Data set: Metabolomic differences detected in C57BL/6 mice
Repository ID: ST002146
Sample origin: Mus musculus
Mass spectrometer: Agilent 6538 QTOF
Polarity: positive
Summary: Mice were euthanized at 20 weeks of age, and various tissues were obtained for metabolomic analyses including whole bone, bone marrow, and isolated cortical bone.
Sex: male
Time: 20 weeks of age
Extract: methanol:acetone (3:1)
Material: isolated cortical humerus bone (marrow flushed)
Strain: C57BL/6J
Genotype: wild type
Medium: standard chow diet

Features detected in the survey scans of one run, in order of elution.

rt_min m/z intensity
2.80 622.379 1.7e3
2.80 213.139 1.4e3
2.82 526.833 3.9e3
2.82 275.107 3.8e3
2.82 649.291 3.0e3
2.82 745.351 2.0e3
2.82 356.210 2.0e3
2.82 534.821 2.0e3
2.82 537.164 2.0e3
2.82 428.364 1.9e3
2.82 593.356 1.8e3
2.82 572.017 1.5e3
2.84 559.140 7.9e3
2.84 599.259 5.9e3
2.84 315.156 5.2e3
2.84 234.934 5.1e3
2.84 603.105 4.7e3
2.84 174.998 4.2e3
2.84 550.326 3.8e3
2.84 629.086 2.5e3
2.84 269.083 2.5e3
2.84 607.040 2.5e3
2.84 487.038 2.5e3
2.84 511.311 2.4e3
2.84 344.997 2.4e3
2.84 935.570 2.2e3
2.84 555.019 1.9e3
2.84 497.044 1.8e3
2.84 445.982 1.6e3
2.87 542.335 5.9e3
2.87 949.537 5.8e3
2.87 541.210 5.5e3
2.87 603.318 4.5e3
2.87 581.128 4.2e3
2.87 517.107 3.2e3
2.87 1081.615 3.0e3
2.87 313.208 3.0e3
2.87 539.779 2.8e3
2.87 240.230 2.5e3
2.87 714.060 2.4e3
2.87 111.040 2.2e3
2.87 161.101 2.1e3
2.87 473.140 1.9e3
2.87 487.261 1.8e3
2.87 989.590 1.6e3
2.89 506.290 7.9e3
2.89 347.138 7.7e3
2.89 335.108 5.9e3
2.89 495.123 3.6e3
2.89 495.827 2.7e3
2.89 517.843 2.3e3
2.89 399.117 2.0e3
2.89 555.027 1.8e3
2.89 260.066 1.7e3
2.91 147.087 7.6e3
2.91 459.211 2.7e3
2.91 356.204 2.4e3
2.91 277.118 2.3e3
2.91 274.271 2.2e3
2.91 973.619 1.6e3
2.91 242.277 1.6e3
2.91 606.012 1.6e3
2.93 517.835 2.6e3
2.93 444.969 1.9e3
2.93 561.791 1.8e3
2.93 248.060 1.7e3
2.93 367.236 1.5e3
2.96 168.951 4.7e3
2.96 477.226 4.2e3
2.96 282.271 2.9e3
2.96 298.184 2.9e3
2.96 354.931 2.7e3
2.96 721.570 2.0e3
2.96 511.264 1.8e3
2.96 367.230 1.7e3
2.96 520.942 1.4e3
2.98 338.964 7.5e3
2.98 198.125 5.2e3
2.98 584.369 4.6e3
2.98 598.391 3.7e3
2.98 606.372 3.5e3
2.98 209.036 2.5e3
2.98 521.323 2.0e3
2.98 563.110 1.8e3
2.98 702.435 1.8e3
2.98 433.070 1.7e3
2.98 184.108 1.7e3
2.98 673.412 1.6e3
2.98 368.350 1.5e3
2.98 263.019 1.3e3
3.00 551.820 6.2e3
3.00 385.171 6.2e3
3.00 374.247 5.9e3
3.00 576.376 3.9e3
3.00 313.202 2.8e3
3.00 213.144 2.6e3
3.00 592.357 2.5e3
3.00 165.135 2.0e3
3.00 505.805 1.3e3
3.03 539.222 8.0e3
